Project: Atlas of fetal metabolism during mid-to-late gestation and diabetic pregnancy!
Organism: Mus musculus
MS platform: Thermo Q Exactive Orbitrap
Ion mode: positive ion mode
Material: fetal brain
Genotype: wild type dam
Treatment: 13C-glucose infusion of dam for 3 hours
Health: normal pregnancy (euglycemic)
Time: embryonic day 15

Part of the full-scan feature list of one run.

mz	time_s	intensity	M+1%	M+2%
212.1274	505	1.7e5	-	-
395.1069	505	1.5e5	-	-
205.0810	505	1.1e5	-	-
519.1761	505	7.3e4	-	-
508.1061	505	4.8e4	-	-
347.0231	505	4.5e4	-	-
384.0543	505	4.5e4	-	-
442.1831	505	4.3e4	-	-
791.1493	505	3.1e4	-	-
760.5800	505	2.2e4	-	-
166.0966	505	2.1e4	-	-
468.2413	505	1.7e4	-	-
172.0710	508	2.2e5	-	-
423.1285	508	1.8e5	-	-
342.0677	508	1.7e5	-	-
639.0694	508	1.5e5	-	-
615.1513	508	1.3e5	30	-
630.0683	508	1.1e5	-	-
400.2420	508	1.0e5	-	-
423.0766	508	9.6e4	-	-
234.0237	508	7.7e4	-	-
819.1202	508	7.5e4	-	-
260.0518	508	7.4e4	-	-
213.0392	508	4.6e4	-	-
340.0261	508	4.1e4	-	-
290.0187	508	3.6e4	-	-
156.1277	508	3.5e4	-	-
347.1653	508	3.1e4	-	-
405.0071	508	2.5e4	-	-
332.1547	508	2.4e4	-	-
157.0964	508	2.2e4	-	-
614.1053	508	1.9e4	-	-
332.1836	508	1.7e4	-	-
491.0300	511	1.8e5	25	13
450.0163	511	1.2e5	-	-
855.0615	511	1.1e5	-	-
213.0931	511	1.1e5	-	-
180.0859	511	8.4e4	-	-
255.0630	511	6.0e4	-	-
422.0334	511	5.5e4	-	-
138.0543	511	5.4e4	-	-
427.9422	511	3.0e4	-	-
506.0118	511	3.0e4	-	-
422.2221	511	3.0e4	-	-
212.1356	511	2.7e4	-	-
207.1232	511	2.1e4	-	-
166.0638	511	1.8e4	-	-
248.0749	511	1.7e4	-	-
749.1039	514	2.0e5	24	-
146.0263	514	1.4e5	-	-
450.0026	514	5.3e4	-	-
591.0352	514	4.6e4	-	-
468.0139	514	4.4e4	-	-
466.0596	514	4.2e4	-	-
148.0330	514	3.3e4	-	-
780.0914	514	3.2e4	-	-
262.0675	514	2.3e4	-	-
97.0276	514	2.2e4	-	-
173.0801	514	2.1e4	-	-
272.0864	514	1.9e4	-	-
262.1019	517	1.2e5	23	-
184.0887	517	1.1e5	-	-
156.0558	517	8.7e4	-	-
212.1137	517	7.8e4	-	-
235.0913	517	7.8e4	-	-
141.9802	517	7.7e4	-	-
890.1220	517	7.6e4	-	-
156.0694	517	7.1e4	-	-
245.0409	517	5.3e4	-	-
494.0789	517	4.7e4	-	-
175.0818	517	4.5e4	-	-
156.0236	517	4.0e4	-	-
382.1322	517	3.9e4	-	-
156.0878	517	3.6e4	-	-
168.0682	517	2.5e4	-	-
177.0538	517	1.7e4	-	-
142.0087	520	1.5e5	-	-
851.0896	520	1.2e5	27	-
469.1033	520	1.2e5	-	-
156.0827	520	7.2e4	-	-
143.0229	520	7.0e4	-	-
156.0814	520	6.6e4	-	-
142.0033	520	4.5e4	-	-
142.0400	520	4.3e4	-	-
142.0348	520	3.2e4	-	-
382.0658	520	2.9e4	-	-
309.1641	520	2.6e4	-	-
401.2456	520	2.3e4	-	-
312.1301	520	1.8e4	-	-
213.1319	520	1.6e4	-	-
117.0656	520	1.3e4	-	-
706.1000	524	2.0e5	-	-
157.0732	524	1.5e5	-	-
220.0025	524	1.1e5	-	-
847.1169	524	7.3e4	-	-
319.1594	524	6.9e4	-	-
587.0647	524	6.1e4	-	-
466.0184	524	6.0e4	-	-
343.0103	524	5.5e4	-	-
494.1305	524	3.7e4	-	-
146.1644	524	3.3e4	-	-
205.0214	524	3.0e4	-	-
246.0479	524	2.9e4	-	-
171.0871	524	2.9e4	-	-
449.1076	524	2.8e4	-	-
245.0885	524	2.5e4	-	-
271.1036	524	2.3e4	-	-
297.0942	524	1.9e4	-	-
82.0522	524	1.9e4	-	-
335.1016	524	1.6e4	-	-
217.0809	524	1.3e4	-	-
276.1539	527	2.2e5	-	-
305.0256	527	1.8e5	-	-
142.0211	527	1.1e5	-	-
446.0443	527	1.0e5	-	-
156.0977	527	9.5e4	-	-
156.0706	527	6.4e4	-	-
141.9816	527	6.4e4	-	-
188.1749	527	5.6e4	-	-
212.0723	527	5.4e4	-	-
142.0367	527	5.3e4	-	-
142.0137	527	4.4e4	-	-
304.1597	527	4.0e4	-	-
559.1549	527	3.0e4	-	-
335.0620	527	2.5e4	-	-
232.1393	527	2.4e4	-	-
156.1015	527	2.3e4	-	-
209.0582	527	2.0e4	-	-
431.0888	527	1.9e4	-	-
349.0523	530	1.2e5	17	-
468.1192	530	8.7e4	-	-
663.0572	530	7.7e4	-	-
221.0758	530	7.6e4	-	-
154.0436	530	3.7e4	-	-
490.0704	530	3.4e4	-	-
409.1195	530	3.1e4	-	-
233.1484	530	3.0e4	-	-
305.1073	530	2.7e4	-	-
137.0451	530	2.5e4	-	-
277.0950	533	6.3e4	28	-
422.9762	533	4.4e4	-	-
403.0022	533	4.0e4	-	-
247.1389	533	3.0e4	-	-
335.0717	536	1.5e5	-	-
639.1211	536	1.0e5	-	-
617.6947	536	6.4e4	-	-
270.0628	536	6.3e4	-	-
465.0758	536	5.6e4	-	-
248.0864	536	5.6e4	-	-
205.0339	536	4.4e4	-	-
476.0905	536	3.0e4	-	-
122.0808	536	2.5e4	-	-
380.1559	536	1.8e4	-	-
224.1271	536	1.3e4	-	-
150.0857	536	1.3e4	-	-
212.0581	539	1.7e5	-	-
233.1119	539	7.7e4	-	-
706.3659	539	7.4e4	-	-
379.9341	539	5.6e4	-	-
502.9420	539	5.2e4	-	-
261.9837	539	4.7e4	-	-
299.9682	539	4.3e4	-	-
457.9234	539	4.2e4	-	-
179.9814	539	3.4e4	-	-
543.0723	539	3.3e4	-	-
308.1070	539	3.0e4	-	-
212.0312	539	2.9e4	-	-
359.9599	539	2.4e4	-	-
210.0601	539	1.9e4	-	-
200.0310	539	1.8e4	-	-
401.9159	539	1.7e4	-	-
348.9991	539	1.2e4	-	-
256.1743	539	1.0e4	-	-
617.9454	542	2.0e5	-	-
389.1297	542	1.5e5	12	-
588.0837	542	1.4e5	-	-
205.0810	542	1.0e5	-	-
402.0539	542	9.9e4	-	-
706.2232	542	9.1e4	-	-
459.9000	542	8.1e4	-	-
618.4463	542	7.4e4	-	-
186.1592	542	4.5e4	-	-
88.1122	542	4.4e4	-	-
160.0961	542	3.7e4	-	-
686.0595	542	3.2e4	-	-
176.0910	542	3.1e4	-	-
179.0477	542	2.3e4	-	-
522.2000	542	2.2e4	-	-
207.0045	542	1.9e4	-	-
264.0885	542	1.7e4	-	-
337.1140	542	1.7e4	-	-
135.0476	542	1.6e4	-	-
89.0711	542	1.4e4	-	-
84.0441	542	1.4e4	-	-
618.0709	545	2.0e5	-	-
212.0835	545	1.8e5	-	-
212.1299	545	1.6e5	-	-
618.1961	545	1.5e5	-	-
194.1167	545	1.1e5	-	-
706.0795	545	9.1e4	-	-
98.9842	545	7.4e4	-	-
106.0498	545	6.7e4	-	-
137.0135	545	6.6e4	-	-
705.9366	545	6.4e4	-	-
469.0472	545	4.9e4	-	-
545.0419	545	4.8e4	-	-
181.0699	545	4.8e4	-	-
562.1518	545	4.5e4	-	-
353.9185	545	3.9e4	-	-
705.7935	545	3.7e4	-	-
416.8583	545	3.7e4	-	-
244.0655	545	3.6e4	-	-
433.8849	545	3.3e4	-	-
346.0390	545	3.1e4	-	-
140.0101	545	3.1e4	-	-
285.1194	545	3.1e4	-	-
116.0105	545	2.7e4	-	-
166.0856	545	2.5e4	-	-
386.1444	545	2.5e4	-	-
549.3964	545	2.5e4	-	-
285.0916	545	2.1e4	-	-
304.0582	545	2.1e4	-	-
211.8479	545	2.0e4	-	-
143.0809	545	2.0e4	-	-
225.0148	545	1.9e4	-	-
284.1324	545	1.9e4	-	-
298.0577	545	1.9e4	-	-
291.1106	545	1.7e4	-	-
276.0730	545	1.7e4	-	-
260.0431	545	1.5e4	-	-
430.8593	545	1.4e4	-	-
643.0170	545	1.4e4	-	-
219.0255	549	2.0e5	-	-
243.0252	549	1.7e5	16	9
617.8203	549	1.7e5	52	-
278.0621	549	1.6e5	16	-
198.0754	549	1.2e5	-	-
414.8820	549	6.5e4	-	-
256.9264	549	5.0e4	-	-
706.5088	549	4.9e4	-	-
333.0845	549	4.9e4	-	-
152.0699	549	4.4e4	-	-
336.8924	549	4.0e4	-	-
109.0759	549	3.9e4	-	-
279.6846	549	3.8e4	-	-
823.7581	549	2.8e4	-	-
398.9918	549	2.7e4	-	-
142.0857	549	2.6e4	-	-
308.0311	549	2.6e4	-	-
549.2852	549	2.5e4	-	-
309.0136	549	2.4e4	-	-
182.0805	549	2.3e4	-	-
249.0453	549	2.1e4	-	-
93.0651	549	2.0e4	-	-
512.9456	549	1.8e4	-	-
528.8357	549	1.2e4	-	-
283.0174	552	1.4e5	16	-
282.0991	552	8.6e4	15	-
212.0803	552	7.5e4	-	-
212.0749	552	7.3e4	-	-
308.0738	552	6.2e4	-	-
618.5725	552	5.6e4	-	-
228.1220	552	5.4e4	-	-
237.0147	552	4.4e4	-	-
432.0644	552	4.0e4	-	-
267.0556	552	3.8e4	-	-
264.0461	552	3.6e4	-	-
212.0497	552	3.4e4	-	-
278.9083	552	3.4e4	-	-
549.5083	552	2.7e4	-	-
358.8738	552	2.7e4	-	-
172.0960	552	2.7e4	-	-
193.1326	552	2.6e4	-	-
438.8397	552	2.4e4	-	-
203.0814	552	2.2e4	-	-
246.0355	552	1.9e4	-	-
308.1437	552	1.4e4	-	-
287.0316	552	1.3e4	-	-
273.0355	555	1.6e5	31	24
313.0276	555	7.9e4	29	21
219.0043	555	7.0e4	-	-
212.1171	555	5.4e4	-	-
171.0045	555	5.2e4	-	-
291.0459	555	5.0e4	-	-
176.9607	555	4.2e4	-	-
150.0576	555	4.1e4	-	-
240.9239	555	3.8e4	-	-
250.0369	555	3.7e4	-	-
347.1655	555	3.3e4	-	-
196.0796	555	2.9e4	-	-
332.0518	555	2.9e4	-	-
276.0457	555	2.9e4	-	-
496.9684	555	2.8e4	-	-
290.0622	555	2.4e4	-	-
618.6970	555	2.4e4	-	-
220.0076	555	2.3e4	-	-
343.0380	555	2.2e4	-	-
436.8634	555	2.0e4	-	-
213.0469	555	1.9e4	-	-
309.1639	555	1.8e4	-	-
236.0723	555	1.5e4	-	-
338.9000	555	1.5e4	-	-
273.9528	555	1.5e4	-	-
198.9424	555	1.5e4	-	-
144.9815	558	7.7e4	-	-
303.0458	558	6.3e4	29	27
212.1076	558	5.8e4	-	-
330.0721	558	3.1e4	-	-
321.0562	558	2.9e4	-	-
261.1192	558	2.4e4	-	-
554.0750	558	2.1e4	-	-
301.0150	558	1.7e4	-	-
193.9873	558	1.6e4	-	-
231.0099	561	1.1e5	-	-
226.0546	561	6.8e4	-	-
212.0712	561	5.5e4	-	-
142.9475	561	5.0e4	-	-
428.0769	561	4.4e4	-	-
665.0352	561	4.0e4	-	-
346.1228	561	2.6e4	-	-
333.0573	561	2.2e4	-	-
246.9839	561	2.1e4	-	-
587.0957	564	9.3e4	47	25
589.0413	564	6.3e4	-	-
590.1060	564	5.9e4	-	-
449.0745	564	5.8e4	-	-
319.1592	564	3.2e4	-	-
205.1174	564	3.1e4	-	-
502.9835	564	2.6e4	-	-
567.0590	564	2.1e4	-	-
243.1361	564	1.6e4	-	-
684.2516	567	2.4e4	-	-
214.9699	567	2.3e4	-	-
596.1828	567	2.0e4	-	-
289.1127	567	1.9e4	-	-
366.0944	567	1.8e4	-	-
145.1329	567	1.8e4	-	-
173.1358	567	1.2e4	-	-
205.1538	571	2.2e5	12	-
212.1247	571	1.4e5	-	-
260.0517	571	7.8e4	-	-
725.9220	571	5.4e4	-	-
212.1366	571	4.9e4	-	-
605.9763	571	3.9e4	-	-
681.0654	571	3.0e4	-	-
649.0187	571	3.0e4	-	-
318.1755	571	2.4e4	-	-
681.2088	571	2.3e4	-	-
191.1098	571	2.0e4	-	-
97.0275	571	1.9e4	-	-
166.0968	571	1.4e4	-	-
216.1222	571	9.6e3	-	-
212.0858	574	1.9e5	-	-
327.5946	574	1.7e5	27	-
627.9457	574	1.4e5	27	17
709.6447	574	1.3e5	51	-
152.0557	574	5.1e4	-	-
383.2154	574	4.7e4	-	-
146.9796	574	3.7e4	-	-
507.9614	574	3.3e4	-	-
871.0562	574	3.1e4	-	-
911.9997	574	3.1e4	-	-
538.0808	574	3.0e4	-	-
994.1024	574	2.2e4	-	-
719.0872	574	2.0e4	-	-
212.3418	574	1.9e4	-	-
185.1164	574	1.3e4	-	-
139.0496	574	1.3e4	-	-
680.9221	574	1.1e4	-	-
277.1977	574	1.0e4	-	-
114.0547	574	1.0e4	-	-
710.3608	577	2.3e5	-	-
139.0173	577	1.5e5	-	-
546.9962	577	1.3e5	23	15
621.8166	577	1.3e5	-	-
827.9188	577	9.7e4	120	-
177.0499	577	6.5e4	-	-
586.9732	577	5.5e4	-	-
180.0436	577	5.1e4	-	-
313.1738	577	4.4e4	-	-
993.5022	577	4.2e4	-	-
993.7022	577	4.1e4	-	-
97.9913	577	3.9e4	-	-
386.0450	577	3.7e4	-	-
589.0067	577	3.3e4	-	-
426.9889	577	3.0e4	-	-
78.8808	577	2.1e4	-	-
552.9532	577	2.0e4	-	-
468.0032	577	2.0e4	-	-
545.9474	577	1.7e4	-	-
595.9326	577	1.6e4	-	-
78.8649	577	1.5e4	-	-
933.9743	577	1.5e4	-	-
78.9126	577	1.3e4	-	-
229.1534	577	1.3e4	-	-
513.0173	577	1.3e4	-	-
117.1020	577	1.2e4	-	-
157.0277	577	1.2e4	-	-
200.1636	577	1.1e4	-	-
225.1222	577	1.1e4	-	-
